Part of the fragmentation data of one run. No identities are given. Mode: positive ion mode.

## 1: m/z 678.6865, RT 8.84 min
59.0631 6
265.2726 3
292.2936 4
293.3018 8
294.3029 4
580.5366 15
580.5558 6
618.1950 4
642.6448 6
643.5616 3
660.6547 67
661.4467 8
661.6843 7
678.6826 100

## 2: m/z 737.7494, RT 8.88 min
88.1131 27
264.2680 3
282.2833 1
579.5220 1
614.6246 1
632.6341 22
650.6434 11
737.7494 100

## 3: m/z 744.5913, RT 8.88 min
161.1302 3
184.0708 7
197.0762 5
311.1951 2
311.2950 15
445.3361 3
471.3206 3
471.3471 4
501.4062 3
521.4568 46
603.5314 6
603.5530 6
727.5472 11
744.5955 100

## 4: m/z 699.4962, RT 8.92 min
579.5347 19
601.5167 23
639.1595 2
682.5776 1
699.4914 100

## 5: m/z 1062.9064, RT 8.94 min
413.2646 10
672.6232 100
1045.8335 3
1062.8986 72

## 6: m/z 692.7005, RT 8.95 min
59.0629 7
301.1392 8
302.1440 8
339.2942 1
393.3314 2
413.2646 23
414.2702 36
577.5122 1
632.6364 1
657.5713 3
657.6473 1
674.6375 1
675.5787 1
692.7020 100

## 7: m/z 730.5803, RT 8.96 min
165.0909 2
184.0745 5
339.2867 2
361.2317 1
457.3304 2
459.3576 1
549.4771 1
615.5674 1
665.3967 1
670.4789 1
672.6314 12
712.7177 1
713.6354 12
730.5694 100

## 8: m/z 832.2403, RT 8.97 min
221.0839 3
267.0004 1
281.0495 6
295.1020 1
341.0195 3
355.0685 20
415.0372 2
429.0902 3
503.1058 3
577.1226 1
649.5182 1
773.5172 1
815.2188 1
832.2410 100

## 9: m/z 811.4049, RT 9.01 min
184.0720 56
185.0766 7
491.4093 3
599.5118 4
709.3794 36
751.6285 6
752.5725 3
811.4023 100

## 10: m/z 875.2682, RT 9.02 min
59.0616 5
184.0741 7
185.0790 2
576.4987 6
601.5158 3
674.6513 2
758.5504 3
771.6003 6
788.6057 11
808.4518 3
840.6854 3
858.7632 7
872.4559 3
875.2662 100

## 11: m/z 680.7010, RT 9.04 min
369.3526 3
439.2076 3
495.2666 16
551.3299 19
607.3917 28
645.5598 1
662.6943 1
663.4559 100
680.6961 16

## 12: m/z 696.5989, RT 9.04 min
368.3941 13
369.3512 58
397.3256 11
423.3484 11
495.4360 13
537.4847 20
579.5165 9
580.5294 9
581.5435 100
678.6448 11
678.6729 86
679.5359 10
679.6181 9
696.5999 78

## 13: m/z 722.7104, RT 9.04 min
59.0625 9
88.1132 1
369.3477 1
425.3544 1
449.3654 1
505.4273 1
547.4633 1
607.5538 1
646.6491 4
663.4582 1
664.6603 1
704.6776 1
705.4985 1
722.7148 100

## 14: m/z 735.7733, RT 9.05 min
184.0732 2
436.3500 3
437.3626 12
438.3665 12
461.3629 11
462.3692 20
464.3765 3
464.3958 2
575.4979 25
576.5087 100
718.5948 2
718.6182 2
733.3104 3
735.7758 17

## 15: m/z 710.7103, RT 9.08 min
59.0626 3
88.1120 4
183.1739 2
411.3465 10
437.3553 2
439.3780 42
465.3955 13
467.4131 6
493.4254 100
521.4564 19
549.4855 2
623.6681 1
693.6140 2
710.7108 55

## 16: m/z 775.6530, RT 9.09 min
59.0617 4
184.0741 4
185.0735 1
415.2872 2
445.1971 3
463.2162 1
478.3897 1
674.6245 1
674.6344 1
690.5453 1
715.4558 24
739.5840 2
757.7282 3
775.6515 100

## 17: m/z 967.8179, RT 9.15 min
184.0729 11
301.1451 1
685.5441 1
685.5673 1
688.6406 1
688.6685 1
689.5779 6
689.6618 3
711.5813 1
880.7196 1
907.6028 1
967.8195 100

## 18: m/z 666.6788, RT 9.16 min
265.2690 1
280.2962 2
282.3129 2
284.2939 1
298.3098 4
316.3283 1
368.3899 2
369.3510 3
630.6285 1
630.6597 2
631.6369 1
648.6603 59
649.6430 1
666.6727 100

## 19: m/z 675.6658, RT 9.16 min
360.3519 32
640.6285 100
658.6387 3
675.6653 19

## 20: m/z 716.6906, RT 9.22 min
59.0629 16
714.3778 1
716.6932 100

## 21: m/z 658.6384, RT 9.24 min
360.3514 16
640.6285 100
658.6445 12

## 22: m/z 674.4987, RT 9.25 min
359.3454 16
639.6202 100
657.6293 2

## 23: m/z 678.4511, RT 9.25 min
264.2680 4
280.3011 1
292.2995 13
310.3101 2
360.3542 2
361.3559 5
362.3580 6
363.3629 3
630.6501 1
641.6270 6
642.6399 13
643.6379 100
660.6652 47
661.6431 2

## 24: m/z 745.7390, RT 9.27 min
59.0618 11
88.0768 5
88.1142 69
184.0754 28
311.3207 6
315.2729 6
545.4376 11
679.6018 28
685.6161 16
687.5780 37
709.6718 22
727.6869 13
743.2335 6
745.7278 100

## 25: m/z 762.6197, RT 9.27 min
184.0733 7
463.3745 30
465.3939 67
467.4083 14
491.4074 40
517.4241 20
519.4370 17
545.4549 32
547.4716 15
573.4873 27
575.4980 8
601.5146 35
680.6215 100
745.6345 15

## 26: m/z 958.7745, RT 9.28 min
88.1136 2
301.1420 24
639.4756 1
647.5176 1
649.5163 3
663.4495 5
678.4404 1
680.4872 1
680.6176 100
851.5400 1
881.5534 1
923.7688 2

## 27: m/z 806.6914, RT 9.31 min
88.1135 9
184.0728 33
264.2704 6
495.4404 100
502.5071 7
523.4713 15
549.4903 14
575.4985 32
577.5196 61
603.5349 18
623.5113 7
702.6025 7
747.4828 6
789.6650 26

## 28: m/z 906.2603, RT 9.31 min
207.0308 1
221.0831 3
281.0496 3
295.1014 1
341.0187 4
355.0698 11
400.9864 1
415.0336 1
429.0872 16
503.1041 1
651.1483 1
889.2244 1
906.2582 100

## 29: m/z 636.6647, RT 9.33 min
267.1913 1
268.1992 1
268.2990 19
286.3115 3
368.3913 6
618.6493 27
619.6385 3
636.6651 100

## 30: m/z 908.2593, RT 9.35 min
184.0695 2
337.2727 2
355.0713 5
356.0723 2
429.0887 5
430.0901 3
431.0867 5
573.4935 4
597.4865 43
599.5027 37
611.4666 2
623.5049 3
891.7085 16
908.2568 100

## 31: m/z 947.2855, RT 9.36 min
59.0623 2
721.4825 1
827.0714 1
827.5382 1
843.5020 1
862.6046 1
865.5399 1
887.4060 2
887.4316 1
887.5820 3
887.6139 1
887.6841 1
938.2950 1
947.2893 100

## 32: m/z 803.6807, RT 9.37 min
59.0624 3
184.0718 1
301.1441 1
413.2659 77
547.3905 1
597.4862 1
743.4554 3
743.6144 1
743.6390 1
767.6191 1
785.6726 2
785.7266 1
785.7578 5
803.6827 100

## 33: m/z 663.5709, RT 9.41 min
147.1155 2
161.1319 3
179.1411 2
243.2116 3
257.2251 2
277.2157 13
295.2248 30
369.3524 100
383.1440 3
439.2023 11
495.2605 47
551.3289 37
607.3879 49
663.5630 91

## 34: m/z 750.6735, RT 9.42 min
88.1123 19
451.3772 2
453.3896 4
477.3898 6
479.4020 5
491.4015 2
493.4135 3
505.4245 2
521.4539 3
522.5175 2
549.4839 15
575.5032 3
732.6939 2
750.6626 100

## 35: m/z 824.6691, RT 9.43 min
501.3890 1
520.5082 3
525.3911 5
527.3835 2
527.4071 5
551.4031 2
551.4904 3
601.5175 14
603.5329 2
603.5524 2
765.5803 3
806.7346 7
807.7361 2
824.6669 100

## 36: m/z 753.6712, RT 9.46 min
59.0625 5
88.1120 1
471.3930 1
479.4065 1
521.4356 1
521.4606 3
547.4918 1
550.4863 2
551.4835 1
552.4887 3
552.5272 1
694.5266 2
736.7043 1
753.6613 100

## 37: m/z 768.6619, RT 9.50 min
151.0750 27
184.0695 44
469.4217 24
497.4354 15
522.4599 15
550.4839 26
551.4938 16
579.5176 14
579.5422 22
627.5377 29
743.6005 25
750.7196 20
750.7536 22
751.6272 100

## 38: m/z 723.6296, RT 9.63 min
59.0612 1
495.2671 2
551.3114 1
551.3379 1
607.4001 2
663.4542 12
706.4730 1
723.6281 100

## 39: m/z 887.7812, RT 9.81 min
551.4928 5
552.5088 12
574.4894 15
575.5034 43
576.5032 85
577.5179 52
578.5210 100
599.4985 7
600.5036 15
601.5201 7
604.5309 6
614.4934 5
852.7084 10
870.7278 56

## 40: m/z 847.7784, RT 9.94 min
547.4678 29
548.4735 65
549.4791 100
550.4841 84
551.4946 31
552.4980 24
573.4800 28
574.4859 46
575.4937 53
576.4973 48
600.5073 24
601.5090 58
602.5134 56
830.7222 86

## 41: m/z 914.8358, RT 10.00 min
88.1128 3
339.2884 2
577.5165 3
599.5029 2
601.5173 6
603.5332 100
605.5458 4
613.4838 1
615.4973 8
879.7471 2
897.7531 25

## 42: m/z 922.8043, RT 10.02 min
575.5005 45
576.5059 100
577.5089 90
599.5003 22
600.5060 36
601.5101 46
602.5201 23
603.5236 25
623.4965 26
624.5046 29
625.5117 47
648.5068 21
649.5116 28
905.7504 88

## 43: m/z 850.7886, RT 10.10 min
549.4814 48
550.4850 71
551.4919 94
552.4963 88
553.4987 49
575.4957 51
576.4986 84
577.5054 100
578.5121 73
579.5120 57
603.5259 24
604.5264 38
605.5347 27
833.7380 34

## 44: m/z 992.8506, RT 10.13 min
88.1135 14
575.5101 1
601.5146 1
603.5349 3
623.5037 1
975.8053 1
992.8627 100

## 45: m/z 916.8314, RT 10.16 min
59.0620 1
88.1127 21
264.2670 2
575.5052 1
577.5187 1
601.5155 4
603.5316 25
605.5483 29
612.6058 3
615.4988 1
617.5116 2
636.6310 1
899.7679 8
916.8238 100

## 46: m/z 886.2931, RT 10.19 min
563.4951 12
564.5046 20
565.5066 7
580.8260 5
581.8301 50
582.8316 4
586.4910 5
612.5034 6
613.8927 21
867.8352 38
868.7691 5
868.8386 12
877.7198 10
886.2878 100

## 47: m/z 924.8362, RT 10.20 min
576.5057 47
577.5088 51
578.5189 31
601.5151 33
602.5205 70
603.5256 76
604.5348 31
605.5371 32
624.5041 34
625.5085 50
626.5235 27
627.5259 51
651.5259 26
907.7618 100

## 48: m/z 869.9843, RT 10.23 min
551.5004 85
571.4730 32
574.4889 29
575.4738 29
587.4775 37
589.4874 29
589.6021 100
596.4609 37
596.4858 29
597.4833 81
599.5059 59
603.5447 30
782.5681 67
852.8192 35

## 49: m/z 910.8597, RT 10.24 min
287.2351 9
563.5052 15
577.5143 15
589.5181 100
591.5300 8
601.5177 8
611.5017 27
612.6044 10
613.5170 16
623.5025 19
625.5176 20
637.5137 16
892.8452 71
893.7596 44

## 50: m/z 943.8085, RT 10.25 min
88.1130 100
89.0715 4
89.1161 11
325.2100 2
602.5229 3
604.5360 2
606.5570 2
631.5673 4
632.5635 8
639.4973 4
855.7453 2
877.7224 5
926.7957 5
928.7527 3

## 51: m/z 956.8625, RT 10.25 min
88.1124 4
102.1278 12
956.8523 100

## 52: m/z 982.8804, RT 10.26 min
102.1281 21
982.8749 100

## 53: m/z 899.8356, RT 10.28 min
575.5027 25
576.5052 39
577.5169 41
578.5199 65
599.5017 51
600.5046 81
601.5172 46
602.5200 75
603.5333 35
604.5359 60
625.5170 29
626.5211 59
864.7498 18
882.7598 100

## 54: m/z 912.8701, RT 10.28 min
564.5051 17
589.5171 21
590.5203 31
591.5272 41
599.5001 40
601.5189 22
613.5197 34
615.5311 93
625.5175 18
630.6177 22
632.6308 85
827.7113 26
894.8619 100
895.7615 58

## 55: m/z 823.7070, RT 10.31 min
239.2362 2
521.4559 4
522.4601 6
523.4721 50
524.4750 70
549.4875 70
550.4906 100
551.5024 27
552.5067 48
577.5197 37
578.5222 69
606.5538 5
806.7317 6
821.1230 3

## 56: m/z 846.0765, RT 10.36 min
546.5609 7
546.5806 7
547.4769 15
549.4860 100
551.5100 15
571.4607 45
573.4765 45
573.5238 23
575.4957 64
575.5283 15
577.5294 46
588.5817 8
758.5775 26
828.8210 45

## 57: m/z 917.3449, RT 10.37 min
610.9122 2
611.8790 18
612.8834 100
613.8904 74
614.8942 12
914.4136 2
917.3442 99

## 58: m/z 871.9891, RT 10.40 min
265.2668 27
573.4885 99
574.4959 86
575.5085 100
576.5145 49
577.5206 36
588.5876 45
598.4963 34
599.4881 48
599.5162 29
600.4880 31
601.5108 23
601.5534 25
854.7222 39

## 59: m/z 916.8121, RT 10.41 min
59.0630 4
610.8696 4
611.8785 39
612.8853 100
613.8922 57
614.8961 6
916.8167 47

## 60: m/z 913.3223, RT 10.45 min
264.2695 2
591.5324 8
592.5417 6
608.8592 21
609.8658 23
610.8729 19
611.8761 13
612.8848 7
613.8886 3
614.6210 2
894.8582 10
895.8651 5
896.7786 2
913.3197 100

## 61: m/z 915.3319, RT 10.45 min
593.5438 1
609.8654 3
610.8732 33
611.8792 35
612.8845 22
613.8884 8
614.8938 1
615.5338 1
632.6276 1
896.8740 2
915.3323 100

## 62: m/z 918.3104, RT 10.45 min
612.8848 15
613.8909 100
614.8951 15

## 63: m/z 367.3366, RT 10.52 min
88.1129 100
89.1169 35
95.0863 2
133.0986 4
159.1174 4
161.1321 3
173.1282 3
187.1522 4
213.1697 2
241.1970 4
280.0960 3
285.2563 2
322.3047 8
367.3367 53

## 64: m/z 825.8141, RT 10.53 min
239.2373 1
523.4688 6
524.4751 9
551.5035 55
552.5063 100
579.5331 3
580.5375 9

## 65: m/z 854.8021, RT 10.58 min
525.4912 1
551.4871 1
551.5118 1
552.5063 5
553.5091 10
554.5091 11
555.5132 7
577.5197 2
578.5164 5
579.5230 15
580.5266 22
581.5314 14
582.5479 1
854.7928 100

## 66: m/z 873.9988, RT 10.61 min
573.4859 10
574.4626 8
574.4876 30
575.5012 55
576.5114 100
577.5240 19
578.5273 27
591.5444 13
599.5055 47
600.5117 73
601.5146 23
602.5132 12
602.5329 11
856.7581 54

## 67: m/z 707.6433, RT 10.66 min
59.0620 19
192.1821 1
386.3846 1
410.3943 3
444.2483 2
672.4337 1
690.7245 1
707.6473 100

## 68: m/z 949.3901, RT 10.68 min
102.1265 1
301.1399 2
301.1531 1
603.5129 1
612.8836 11
613.8872 7
643.9220 1
643.9481 2
644.9419 25
645.9479 14
646.9500 2
646.9700 1
907.7761 6
949.4017 100

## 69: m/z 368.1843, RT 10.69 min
88.1132 100
89.1157 47
90.1191 6
102.0887 4
145.0993 4
146.1026 4
147.1187 5
157.1001 4
157.1196 4
159.1162 4
160.1180 8
187.1508 4
256.2156 11
323.3148 8

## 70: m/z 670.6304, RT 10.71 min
123.1184 3
135.1212 3
147.1218 2
161.1312 4
219.2086 3
369.3407 9
369.3554 10
370.3554 58
371.3591 100
372.3601 57
372.3847 7
373.3671 28
653.6263 3
670.6269 70

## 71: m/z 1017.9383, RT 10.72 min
161.1327 1
369.3513 33
579.5322 1
647.5853 1
649.5975 2
737.7049 1
857.7795 1
883.7994 1
935.7816 1
957.7454 1
957.7859 1
959.7896 5
1014.6802 1
1017.9315 100

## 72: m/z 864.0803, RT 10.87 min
563.5372 47
564.4882 3
564.5412 85
576.5122 4
577.5108 8
577.5375 4
578.5240 27
579.5360 3
589.5549 46
590.5565 100
591.5593 3
604.5350 5
605.5516 5
846.8013 35

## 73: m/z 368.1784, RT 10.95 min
88.1122 100
89.1168 45
90.1187 7
102.0960 2
102.1278 2
159.1098 3
199.9682 4
259.2426 3
287.2730 3
322.3041 3
323.3239 5
333.2806 2
351.1929 1
351.2545 2

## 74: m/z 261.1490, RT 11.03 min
98.9758 100
99.9785 97
107.0888 44
135.1191 37
142.0388 26
149.1307 98
159.0036 27
160.0403 41
166.0931 28
201.0664 30
226.1839 32
242.9755 67

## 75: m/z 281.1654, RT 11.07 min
65.0420 1
93.0342 2
121.0270 3
122.0312 4
123.0325 3
149.0220 56
150.0262 83
151.0280 100
205.0888 4
206.0873 9
207.0922 19

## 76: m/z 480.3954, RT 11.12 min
88.1126 72
89.1155 24
90.1204 3
167.9915 30
169.9942 2
174.1296 3
177.0965 1
223.0631 4
281.0634 2
372.9718 4
392.2935 2
414.2492 2
462.2523 13
480.3951 100

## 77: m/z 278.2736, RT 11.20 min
93.0315 2
98.9748 22
104.9929 2
121.0299 4
149.0222 100
158.0120 52
176.0235 2
205.0859 33
218.0316 4
218.0705 8
243.1184 2
260.1611 2
261.2375 2
261.2516 1

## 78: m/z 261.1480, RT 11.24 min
98.9740 100
99.9831 52
102.1285 26
140.0009 52
140.9997 42
155.0686 22
158.9985 44
159.0323 22
160.0369 72
201.0226 62
201.0547 50
201.0837 74
226.1416 26

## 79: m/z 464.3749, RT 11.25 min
74.0981 69
88.1128 6
339.3495 5
343.0057 8
343.0307 6
377.2275 3
377.2412 1
431.0944 13
447.1293 10
464.3762 100

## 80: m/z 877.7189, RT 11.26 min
575.5026 4
576.5107 4
577.5165 54
578.5210 100
579.5291 3
580.5273 2
597.4938 2
603.5339 25
604.5333 69
860.7675 5

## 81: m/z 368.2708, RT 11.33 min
88.1129 100
89.1163 46
90.1188 6
102.0931 2
102.1274 1
135.1191 1
199.9674 5
281.1030 1
302.1378 1
323.3096 4
326.3498 1
333.3054 1
351.2407 3
368.2668 67

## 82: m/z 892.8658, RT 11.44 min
549.4825 5
575.3768 3
577.5159 7
591.5716 8
593.5896 35
605.5441 4
619.6026 42
621.6214 10
647.6346 8
827.6585 9
857.7097 8
875.8537 7
875.9171 3
892.8552 100

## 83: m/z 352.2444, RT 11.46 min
59.0658 2
74.0983 100
102.1261 1
149.0226 2
279.0962 3
307.9203 2

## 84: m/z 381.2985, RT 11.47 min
60.0836 3
102.1285 100
103.1318 41
149.0216 1
280.1626 2

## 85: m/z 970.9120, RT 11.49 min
369.3556 5
577.5237 7
599.5066 5
601.5181 21
603.5218 4
671.6361 90
673.6503 100
697.6348 17
935.6831 4
935.8693 5
953.8978 36
953.9434 5
967.7615 6

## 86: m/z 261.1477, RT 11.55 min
98.9748 100
99.9805 30
140.0003 30
141.0040 18
159.0281 19
159.0382 28
160.0001 19
160.0372 51
200.9789 14
201.0687 55
201.1140 57
242.9695 31

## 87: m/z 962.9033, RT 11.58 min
549.4756 1
551.5052 2
577.5156 10
605.5374 2
661.6064 3
663.6376 11
689.6495 20
691.6718 4
717.6690 1
880.7359 2
927.8164 1
945.7991 1
945.8984 1
962.9048 100

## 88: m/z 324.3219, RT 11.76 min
86.0975 1
88.1130 1
101.0596 1
102.1260 1
149.0231 15
205.0886 5
263.9853 1
264.0243 1
279.1585 13
289.1662 1
289.2529 1
307.1780 2
307.2599 1
324.3266 100

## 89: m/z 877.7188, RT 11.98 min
575.5009 3
576.5053 6
577.5194 48
578.5211 100
579.5331 3
580.5345 3
603.5328 27
604.5381 63
860.7758 5

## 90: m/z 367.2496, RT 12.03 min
88.1126 100
89.1156 35
280.0956 1
301.1401 1
322.3092 3

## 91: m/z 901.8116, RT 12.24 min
576.4995 4
577.5173 5
578.5173 7
599.4962 6
600.5157 9
601.5169 52
602.5217 100
603.5332 30
604.5368 55
628.5356 6
884.7796 26
884.9232 4

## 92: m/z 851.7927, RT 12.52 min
550.4891 1
551.5038 10
552.5051 17
577.5186 16
578.5214 37
786.6265 1
800.6334 2
816.6353 1
816.6666 4
834.6765 1
834.7549 1
851.7839 100

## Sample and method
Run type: pooled QC
Method: reversed-phase LC-MS positive mode QTOF
Title: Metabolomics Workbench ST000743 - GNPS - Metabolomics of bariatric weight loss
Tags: Metabolomics Workbench, ST000743, MS analysis
